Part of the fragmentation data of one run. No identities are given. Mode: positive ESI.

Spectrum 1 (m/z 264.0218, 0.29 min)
142.9473 = 42;
144.0628 = 100;
145.0645 = 5;
164.9322 = 17

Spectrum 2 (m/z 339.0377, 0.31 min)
104.0688 = 10;
122.0810 = 100;
123.0850 = 5;
142.9468 = 5;
144.0627 = 13;
253.0404 = 11;
281.0366 = 6;
311.0355 = 5;
339.0404 = 7

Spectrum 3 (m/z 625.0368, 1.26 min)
477.9901 = 4;
540.0060 = 11;
558.0165 = 4;
622.0288 = 100;
623.0325 = 17

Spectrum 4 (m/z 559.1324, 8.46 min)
223.0639 = 9;
224.0631 = 6;
225.0546 = 8;
227.0467 = 3;
285.0083 = 6;
287.0074 = 4;
299.0609 = 7;
300.0620 = 4;
301.0623 = 11;
355.0697 = 4;
356.0716 = 6;
357.0679 = 12;
358.0666 = 6;
559.1315 = 100

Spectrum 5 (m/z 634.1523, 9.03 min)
223.0637 = 9;
224.0654 = 7;
225.0614 = 10;
226.0432 = 6;
227.0426 = 7;
286.0129 = 7;
287.0122 = 6;
299.0614 = 11;
300.0627 = 7;
301.0583 = 10;
356.0721 = 11;
357.0678 = 26;
358.0690 = 15;
634.1503 = 100

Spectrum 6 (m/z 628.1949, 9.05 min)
223.0630 = 58;
224.0656 = 13;
225.0432 = 32;
281.0533 = 13;
285.0106 = 46;
286.0070 = 13;
299.0620 = 69;
300.0626 = 12;
355.0692 = 100;
356.0718 = 33;
357.0665 = 16;
359.0299 = 21;
360.0291 = 12;
371.1006 = 19

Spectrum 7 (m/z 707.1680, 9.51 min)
167.0542 = 7;
223.0643 = 9;
225.0594 = 5;
299.0623 = 11;
301.0573 = 5;
355.0690 = 13;
356.0714 = 8;
357.0673 = 15;
359.0306 = 7;
361.0310 = 7;
372.1022 = 4;
373.0950 = 5;
431.0802 = 7;
707.1685 = 100

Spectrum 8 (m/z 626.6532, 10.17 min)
190.9014 = 7;
245.9395 = 4;
394.9768 = 4;
456.9973 = 5;
477.9942 = 7;
540.0073 = 4;
541.0055 = 12;
542.0130 = 7;
559.0244 = 4;
623.0319 = 100;
624.0340 = 73;
625.0360 = 14

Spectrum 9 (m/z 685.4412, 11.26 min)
158.9632 = 5;
670.7775 = 5;
685.4366 = 100

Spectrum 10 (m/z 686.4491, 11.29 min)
200.1242 = 4;
226.9503 = 4;
568.3691 = 4;
670.7765 = 5;
671.1221 = 8;
671.4429 = 5;
671.7836 = 5;
686.4476 = 100

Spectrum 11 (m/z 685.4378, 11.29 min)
670.7846 = 5;
671.1093 = 5;
683.4473 = 5;
685.4351 = 100

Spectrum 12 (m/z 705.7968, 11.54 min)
475.2863 = 4;
690.1306 = 9;
690.4659 = 6;
705.7993 = 100

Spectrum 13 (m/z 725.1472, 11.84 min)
158.9644 = 8;
226.9500 = 8;
709.8104 = 14;
725.1462 = 100

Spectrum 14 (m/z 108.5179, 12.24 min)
57.9373 = 31;
71.9310 = 14;
72.9371 = 29;
87.0051 = 32;
88.0043 = 20;
88.9512 = 10;
90.9489 = 64;
96.0106 = 34;
97.0102 = 36;
98.9637 = 10;
99.9483 = 100;
100.9469 = 10;
101.9465 = 15;
106.0150 = 24

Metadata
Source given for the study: food metagenome
MS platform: maXis
Study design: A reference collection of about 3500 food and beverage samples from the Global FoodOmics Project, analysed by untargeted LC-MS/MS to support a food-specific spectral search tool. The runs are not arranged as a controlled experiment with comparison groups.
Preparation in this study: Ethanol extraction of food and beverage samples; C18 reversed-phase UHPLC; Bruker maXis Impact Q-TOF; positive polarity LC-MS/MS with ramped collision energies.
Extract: ethanol
Method: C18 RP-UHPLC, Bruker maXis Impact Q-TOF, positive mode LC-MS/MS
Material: food and beverage
Title: Global Foodomics dataset 3500
Repository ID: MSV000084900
